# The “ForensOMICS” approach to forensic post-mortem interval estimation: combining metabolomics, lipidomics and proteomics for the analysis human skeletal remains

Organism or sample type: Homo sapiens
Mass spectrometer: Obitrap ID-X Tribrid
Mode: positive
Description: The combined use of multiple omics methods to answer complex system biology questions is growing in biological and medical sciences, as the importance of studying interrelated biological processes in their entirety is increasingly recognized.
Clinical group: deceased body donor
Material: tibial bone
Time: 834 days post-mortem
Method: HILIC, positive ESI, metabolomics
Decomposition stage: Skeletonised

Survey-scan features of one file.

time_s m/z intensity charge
447 141.958 7.8e4 -
448 385.244 6.4e4 -
449 387.260 8.4e4 -
449 370.244 7.5e4 -
449 554.058 4.2e4 3
450 143.117 2.4e5 -
450 270.192 1.5e5 -
450 508.324 1.1e5 -
450 483.255 1.1e5 -
450 819.508 9.2e4 -
450 788.607 7.3e4 -
450 371.203 7.1e4 -
450 775.984 7.0e4 -
450 624.454 6.6e4 -
450 993.745 6.3e4 -
450 524.373 6.3e4 -
450 705.010 6.3e4 -
450 771.049 6.1e4 -
450 880.613 5.6e4 -
450 964.711 5.5e4 -
450 582.291 5.5e4 -
450 299.207 5.4e4 -
450 651.483 5.1e4 -
450 568.398 5.1e4 -
450 340.161 4.8e4 -
450 778.544 4.6e4 -
450 688.433 4.5e4 -
450 754.473 4.4e4 -
450 126.091 4.3e4 -
450 673.996 4.3e4 -
451 496.250 4.6e4 -
451 820.010 4.3e4 -
451 202.129 6.3e4 -
451 155.092 5.1e4 -
452 610.390 7.2e4 -
452 578.412 4.8e4 -
452 287.134 4.6e4 -
452 549.061 4.5e4 -
453 274.150 2.0e5 -
453 488.821 9.6e4 -
453 858.600 7.5e4 -
453 695.508 7.0e4 2
453 629.469 6.8e4 2
453 173.461 6.5e4 -
453 784.488 6.5e4 -
453 479.308 5.9e4 -
453 305.156 5.1e4 -
453 510.825 4.9e4 -
453 717.521 4.9e4 2
453 437.235 4.5e4 -
453 358.171 4.5e4 -
453 798.499 4.5e4 -
453 673.495 4.4e4 -
453 422.383 4.4e4 -
453 965.714 4.2e4 -
453 722.508 4.2e4 -
454 244.140 5.4e4 -
454 442.229 4.5e4 -
455 354.177 4.2e4 -
455 713.313 9.2e4 1
456 244.176 5.4e4 -
456 285.191 1.8e5 1
456 372.259 1.0e5 -
457 157.108 1.8e5 -
457 198.123 8.3e4 -
457 621.769 6.9e4 -
457 196.119 6.7e4 -
457 753.971 6.3e4 -
457 836.587 5.8e4 -
457 140.081 4.7e4 -
458 363.213 1.9e5 1
458 173.458 6.3e4 -
458 154.097 4.2e4 -
459 145.133 8.9e4 -
461 155.092 2.1e5 -
461 416.285 9.2e4 -
461 541.272 5.2e4 -
461 640.534 5.1e4 -
461 539.048 5.0e4 -
461 863.534 4.3e4 -
462 429.245 2.7e5 -
462 367.161 2.0e5 -
462 284.171 1.7e5 -
462 296.123 1.0e5 -
462 460.311 9.7e4 -
462 295.139 9.3e4 -
462 762.048 6.4e4 -
462 565.359 6.3e4 -
462 270.192 6.2e4 -
462 336.191 5.9e4 -
462 920.684 5.8e4 1
462 498.219 5.0e4 -
462 242.160 4.7e4 -
462 800.558 4.5e4 -
462 880.613 4.3e4 -
462 622.438 4.3e4 -
462 673.997 4.2e4 -
463 329.229 7.3e4 -
463 539.383 4.3e4 -
463 126.055 2.8e5 -
463 173.459 1.4e5 -
463 129.102 9.1e4 -
463 315.213 8.5e4 -
463 581.701 8.0e4 -
463 442.240 6.9e4 -
463 467.299 6.7e4 -
463 548.726 6.6e4 -
463 695.508 6.2e4 -
463 727.023 5.9e4 -
463 386.239 5.9e4 -
463 491.875 5.2e4 -
463 924.138 5.0e4 -
463 636.778 4.9e4 -
463 554.292 4.4e4 -
464 244.176 5.0e4 -
466 328.161 6.9e4 -
466 382.245 4.9e4 -
466 297.191 3.0e5 1
466 444.281 4.9e4 -
468 285.191 5.7e4 -
468 299.889 6.9e4 -
468 177.102 4.2e4 -
469 306.891 1.7e5 -
469 308.887 7.5e4 -
470 184.985 2.3e5 -
470 126.055 2.2e5 -
470 143.959 1.1e5 -
470 131.117 1.0e5 -
470 140.995 9.5e4 -
470 430.265 8.6e4 -
470 186.980 8.3e4 -
470 161.969 6.3e4 -
470 622.104 5.5e4 -
470 370.245 5.2e4 -
470 739.534 4.4e4 -
471 383.192 7.2e4 -
471 288.191 6.8e4 -
471 329.192 6.6e4 -
471 611.313 5.2e4 -
472 258.180 1.8e5 1
472 271.176 6.9e4 -
472 143.117 6.6e4 -
472 216.170 5.1e4 -
472 345.188 5.3e4 -
473 230.160 9.6e4 -
474 240.134 9.0e4 -
474 708.510 4.6e4 -
474 335.132 4.4e4 -
474 313.150 1.8e5 1
474 300.155 9.0e4 -
474 296.123 4.6e4 -
475 200.139 1.3e5 -
475 292.165 6.6e4 -
475 315.213 4.6e4 -
476 338.049 1.3e5 -
476 285.046 9.5e4 -
476 715.062 9.3e4 -
476 287.043 6.7e4 -
476 446.053 5.8e4 -
476 283.049 5.7e4 -
476 336.052 5.5e4 -
476 287.134 5.4e4 -
476 342.044 4.5e4 -
476 391.053 4.4e4 -
477 713.065 9.4e4 -
477 340.047 8.5e4 -
477 711.068 7.9e4 -
477 717.059 5.3e4 -
477 131.081 4.8e4 -
477 343.005 4.2e4 -
478 142.097 9.5e4 -
478 174.956 5.3e4 -
479 160.121 8.4e4 -
479 100.075 7.2e4 -
479 256.176 5.1e4 -
479 126.055 2.5e5 -
479 285.191 6.0e4 -
479 800.057 4.7e4 -
480 228.170 5.9e4 -
481 139.987 2.1e5 -
481 182.985 1.9e5 -
481 141.983 8.1e4 -
481 113.963 8.1e4 -
481 216.170 4.5e4 -
481 126.054 2.5e5 -
481 196.119 1.7e5 -
481 303.883 1.6e5 -
481 835.585 1.6e5 -
481 229.154 1.1e5 -
481 356.228 7.9e4 -
481 682.998 7.5e4 -
481 756.533 7.2e4 -
481 753.972 7.1e4 2
481 240.180 6.8e4 -
481 721.505 6.4e4 -
481 399.198 6.1e4 -
481 533.339 5.4e4 -
481 554.058 5.0e4 -
481 644.407 4.6e4 -
481 296.862 4.4e4 -
481 300.166 4.4e4 -
482 140.081 1.6e5 -
482 129.102 1.2e5 -
482 123.055 1.1e5 -
482 306.891 1.3e5 -
482 143.959 1.3e5 -
482 140.995 1.1e5 -
482 251.992 6.1e4 -
482 308.887 6.0e4 -
482 497.308 5.9e4 -
482 143.117 4.6e4 -
482 427.814 4.2e4 -
483 259.176 9.7e4 -
483 226.951 5.6e4 -
483 570.287 5.4e4 -
483 468.281 4.6e4 -
485 144.982 2.3e5 -
485 271.176 1.9e5 -
485 117.138 1.6e5 -
485 173.459 8.1e4 -
485 269.171 7.7e4 -
485 394.185 7.6e4 -
485 331.116 7.2e4 -
485 669.945 7.0e4 -
485 297.132 6.8e4 -
485 159.112 5.8e4 -
485 171.112 5.7e4 -
485 757.997 5.5e4 -
485 181.097 4.4e4 -
485 311.182 4.3e4 -
485 201.123 4.2e4 -
486 410.203 5.7e4 -
486 126.055 2.6e5 -
486 497.235 1.2e5 -
486 120.080 9.0e4 -
486 309.131 8.1e4 -
486 330.213 7.5e4 -
486 277.104 7.1e4 -
486 585.288 6.6e4 -
486 264.844 6.4e4 -
486 629.313 6.3e4 -
486 112.895 6.2e4 -
486 713.971 5.9e4 -
486 708.361 4.9e4 -
486 581.893 4.8e4 -
486 636.383 4.7e4 2
486 448.159 4.4e4 -
487 166.086 2.0e5 -
487 541.261 9.7e4 -
487 384.188 7.7e4 -
487 233.078 7.4e4 -
487 158.117 7.1e4 -
487 422.143 5.1e4 -
487 702.422 5.1e4 -
487 647.932 4.6e4 -
487 241.997 4.6e4 -
487 313.852 1.5e5 -
487 146.105 1.1e5 -
487 354.816 6.1e4 -
488 397.813 4.8e4 -
489 274.873 3.0e5 -
489 542.730 1.9e5 -
489 526.756 1.6e5 -
489 458.769 1.6e5 -
489 442.795 1.2e5 -
489 190.911 1.0e5 -
489 544.728 9.4e4 -
489 610.717 8.3e4 -
489 528.754 8.1e4 -
489 208.883 8.0e4 -
489 694.679 6.8e4 -
489 778.640 6.2e4 -
489 124.922 5.9e4 -
489 280.818 5.7e4 -
489 612.715 5.7e4 -
489 594.744 5.7e4 -
489 460.768 5.4e4 -
489 762.666 5.3e4 -
489 444.794 4.9e4 -
489 678.704 4.9e4 -
489 696.678 4.8e4 -
489 626.692 4.8e4 -
489 710.652 4.8e4 -
489 212.079 4.7e4 -
489 126.066 4.2e4 -
489 510.782 9.0e4 -
489 358.834 7.9e4 -
489 276.871 6.9e4 -
490 409.183 1.7e5 -
490 453.209 1.7e5 -
490 365.157 1.5e5 -
490 321.130 1.1e5 -
490 268.105 1.0e5 -
490 625.919 8.2e4 2
490 691.958 6.5e4 2
490 735.984 6.4e4 2
490 603.906 6.2e4 -
490 614.370 5.7e4 2
490 658.396 5.6e4 2
490 680.409 5.6e4 -
490 426.821 5.5e4 -
490 230.149 5.4e4 -
490 673.339 5.2e4 -
490 714.473 5.2e4 -
490 768.461 5.0e4 -
490 670.446 4.9e4 -
490 202.154 4.7e4 -
490 834.500 4.6e4 -
490 721.968 4.5e4 -
491 280.105 1.7e5 1
492 182.985 2.7e5 -
492 159.969 1.1e5 -
492 258.899 9.5e4 -
493 297.132 5.7e4 -
493 356.229 5.0e4 -
493 247.128 1.8e5 1
493 364.197 7.9e4 -
493 327.177 5.9e4 -
493 814.574 4.7e4 -
494 414.198 5.9e4 -
494 410.203 1.4e5 -
494 306.892 9.2e4 -
495 230.161 1.3e5 -
495 481.240 1.0e5 1
496 118.086 3.0e5 -
496 126.055 2.8e5 -
496 146.092 9.8e4 -
496 410.251 5.0e4 -
498 313.198 1.3e5 -
498 114.091 1.3e5 -
498 352.197 4.7e4 -
498 212.139 7.6e4 -
498 208.105 4.8e4 -
498 141.102 4.3e4 -
499 169.097 8.8e4 -
499 131.117 2.7e5 1
499 286.175 2.2e5 1
499 301.197 7.0e4 -
499 141.077 5.9e4 -
500 216.134 1.3e5 -
502 769.545 3.0e5 2
502 667.478 2.5e5 2
502 388.254 2.5e5 1
502 813.571 2.5e5 2
502 527.402 2.4e5 2
502 645.465 2.4e5 2
502 579.425 2.3e5 2
502 344.227 2.3e5 1
502 689.992 2.2e5 2
502 202.154 2.2e5 1
502 166.083 2.1e5 -
502 549.415 2.0e5 2
502 326.377 2.0e5 -
502 601.438 2.0e5 -
502 254.160 2.0e5 -
502 665.418 1.9e5 2
502 406.219 1.8e5 -
502 791.558 1.8e5 -
502 755.530 1.8e5 2
502 623.451 1.8e5 2
502 733.517 1.8e5 2
502 505.389 1.8e5 2
502 287.196 1.8e5 -
502 687.431 1.7e5 -
502 652.410 1.7e5 -
502 564.358 1.6e5 1
502 372.259 1.5e5 -
502 800.057 1.5e5 -
502 711.504 1.5e5 2
502 860.664 1.4e5 -
502 689.490 1.4e5 -
502 416.285 1.4e5 -
502 368.229 1.3e5 -
502 835.584 1.3e5 2
502 599.378 1.3e5 -
502 535.399 1.3e5 -
502 904.691 1.2e5 -
502 242.161 1.2e5 -
502 460.311 1.2e5 -
502 342.213 1.2e5 -
502 513.386 1.2e5 -
502 709.444 1.2e5 2
502 643.405 1.1e5 2
502 992.744 1.1e5 -
502 731.457 1.1e5 2
502 772.612 1.1e5 -
502 284.206 1.1e5 -
502 608.384 1.1e5 1
502 577.366 1.0e5 -
502 327.201 1.0e5 -
502 523.001 1.0e5 -
502 857.596 1.0e5 2
502 777.543 1.0e5 2
502 621.893 9.7e4 -
502 696.436 9.7e4 1
502 822.070 9.6e4 -
502 393.209 9.4e4 -
502 328.232 9.3e4 -
502 504.337 9.2e4 -
502 426.198 9.1e4 -
